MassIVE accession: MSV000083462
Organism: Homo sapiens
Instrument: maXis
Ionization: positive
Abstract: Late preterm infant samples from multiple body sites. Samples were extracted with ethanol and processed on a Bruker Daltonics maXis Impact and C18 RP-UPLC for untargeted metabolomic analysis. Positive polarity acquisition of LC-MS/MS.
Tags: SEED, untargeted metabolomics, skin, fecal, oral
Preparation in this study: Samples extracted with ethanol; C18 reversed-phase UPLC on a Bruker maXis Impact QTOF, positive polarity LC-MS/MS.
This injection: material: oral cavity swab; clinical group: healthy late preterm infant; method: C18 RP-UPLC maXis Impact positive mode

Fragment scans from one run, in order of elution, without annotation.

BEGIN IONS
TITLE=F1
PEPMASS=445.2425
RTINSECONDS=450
177.033 6
179.072 23
217.979 4
259.040 20
287.109 5
315.104 24
316.107 4
333.115 16
343.173 6
371.168 5
389.179 34
390.182 6
443.344 100
445.243 73
END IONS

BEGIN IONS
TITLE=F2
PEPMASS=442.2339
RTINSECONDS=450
152.998 14
177.033 16
179.072 69
180.994 53
217.979 25
246.010 16
259.040 55
274.043 18
287.109 16
315.104 71
333.115 47
343.172 18
371.168 15
389.179 100
END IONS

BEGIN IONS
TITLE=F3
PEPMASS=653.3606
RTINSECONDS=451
184.077 85
217.979 19
230.159 9
246.011 42
274.043 72
302.075 100
330.107 89
358.139 75
386.171 65
386.673 24
414.203 49
414.704 21
442.235 64
442.737 29
END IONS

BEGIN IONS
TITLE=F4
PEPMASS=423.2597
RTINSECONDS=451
134.987 13
152.998 49
162.983 36
180.994 100
181.997 4
199.005 15
237.058 4
END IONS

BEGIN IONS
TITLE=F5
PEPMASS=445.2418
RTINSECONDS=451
179.072 7
259.040 6
315.103 7
333.115 4
389.178 9
443.344 100
445.241 19
END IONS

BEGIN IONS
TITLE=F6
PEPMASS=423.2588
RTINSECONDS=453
89.062 3
134.987 12
152.998 53
162.982 37
180.993 100
181.997 4
199.004 18
237.057 4
END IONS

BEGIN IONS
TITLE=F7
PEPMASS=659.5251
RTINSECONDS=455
85.104 8
89.062 52
127.150 7
133.089 100
134.092 7
177.115 46
183.214 22
221.142 10
271.268 10
315.295 8
459.289 12
641.495 21
642.496 8
659.524 10
END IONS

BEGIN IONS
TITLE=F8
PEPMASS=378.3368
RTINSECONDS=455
71.088 25
85.104 23
89.061 100
90.065 5
107.072 11
133.089 41
149.060 6
150.069 5
151.099 11
177.115 11
179.005 5
183.218 5
195.125 20
196.132 11
END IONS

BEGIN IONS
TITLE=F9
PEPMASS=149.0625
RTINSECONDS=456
77.041 22
95.051 29
105.037 100
106.042 7
149.063 16
END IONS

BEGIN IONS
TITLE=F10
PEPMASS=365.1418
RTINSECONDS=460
105.034 8
207.060 7
215.023 5
233.073 10
251.086 7
362.234 6
362.736 12
363.239 8
365.143 100
END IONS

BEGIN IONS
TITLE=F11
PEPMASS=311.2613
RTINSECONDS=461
95.051 3
105.035 44
149.062 100
311.261 31
END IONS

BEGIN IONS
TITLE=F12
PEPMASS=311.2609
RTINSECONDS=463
83.086 3
105.035 36
149.062 100
311.260 21
END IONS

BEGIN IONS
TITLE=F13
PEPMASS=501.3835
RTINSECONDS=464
117.093 1
261.111 1
262.120 1
396.222 1
433.267 1
442.223 2
443.213 1
443.343 1
497.287 1
498.284 18
499.286 6
499.355 1
501.383 100
END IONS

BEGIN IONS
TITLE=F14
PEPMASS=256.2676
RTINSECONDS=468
74.063 2
83.089 2
88.077 7
100.077 2
102.094 10
105.036 2
116.110 3
130.126 4
144.141 1
172.173 2
256.268 100
END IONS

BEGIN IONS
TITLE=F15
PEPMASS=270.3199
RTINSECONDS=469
71.074 3
71.089 6
85.102 10
270.319 100
END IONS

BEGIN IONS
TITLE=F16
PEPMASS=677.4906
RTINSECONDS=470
184.076 8
337.111 34
338.114 5
365.142 61
366.145 10
677.491 100
END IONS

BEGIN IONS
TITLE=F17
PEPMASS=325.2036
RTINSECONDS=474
184.209 7
186.225 100
187.229 14
325.204 12
END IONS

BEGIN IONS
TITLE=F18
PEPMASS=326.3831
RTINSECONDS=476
184.208 2
185.213 1
186.224 20
187.227 2
326.383 100
END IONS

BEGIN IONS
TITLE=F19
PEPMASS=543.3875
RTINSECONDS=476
89.061 19
117.092 36
133.088 32
175.135 37
177.114 13
233.176 22
313.202 16
331.213 15
337.109 100
389.257 21
447.298 29
448.302 15
505.340 32
541.378 22
END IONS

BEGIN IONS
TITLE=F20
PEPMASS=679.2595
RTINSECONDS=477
184.076 12
337.109 50
338.114 9
365.141 100
366.145 24
677.489 69
END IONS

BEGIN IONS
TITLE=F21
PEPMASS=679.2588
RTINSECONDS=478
184.077 13
337.109 44
338.112 9
365.141 100
366.145 24
677.489 43
END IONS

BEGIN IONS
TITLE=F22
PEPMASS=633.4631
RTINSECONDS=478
89.061 1
121.067 1
121.104 1
133.089 4
149.065 1
177.118 1
184.075 1
289.254 1
333.274 1
337.107 2
365.140 1
630.418 1
631.428 3
633.463 100
END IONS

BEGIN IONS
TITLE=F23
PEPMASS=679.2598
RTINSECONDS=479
184.076 9
337.109 44
338.113 9
365.140 100
366.143 25
367.143 4
677.490 14
END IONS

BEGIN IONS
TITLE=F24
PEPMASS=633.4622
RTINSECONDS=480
89.063 3
121.067 3
133.087 7
165.095 3
177.115 4
184.076 5
289.256 4
325.205 2
333.284 4
337.108 5
411.365 3
615.455 2
631.429 11
633.462 100
END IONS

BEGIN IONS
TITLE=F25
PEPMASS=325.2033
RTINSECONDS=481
137.000 10
175.107 12
184.208 12
186.223 81
198.018 9
215.025 9
325.203 100
END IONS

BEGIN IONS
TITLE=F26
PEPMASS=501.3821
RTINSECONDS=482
121.066 1
136.053 1
165.093 1
184.074 1
261.113 1
499.375 1
501.382 100
END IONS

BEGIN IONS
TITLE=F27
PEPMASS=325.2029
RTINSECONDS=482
105.034 9
137.006 16
186.224 53
197.013 14
215.024 12
325.203 100
END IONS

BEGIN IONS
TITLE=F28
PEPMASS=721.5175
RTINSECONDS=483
133.087 3
184.076 22
307.263 4
337.114 5
480.279 2
718.426 3
718.492 4
718.955 3
719.473 5
721.514 100
END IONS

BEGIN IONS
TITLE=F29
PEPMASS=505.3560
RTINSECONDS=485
101.061 5
184.076 2
337.164 1
377.197 1
502.387 11
503.341 5
503.391 4
505.356 100
END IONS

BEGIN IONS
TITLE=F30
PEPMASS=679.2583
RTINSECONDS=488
184.076 15
337.109 47
338.113 9
365.140 100
366.143 24
367.143 3
END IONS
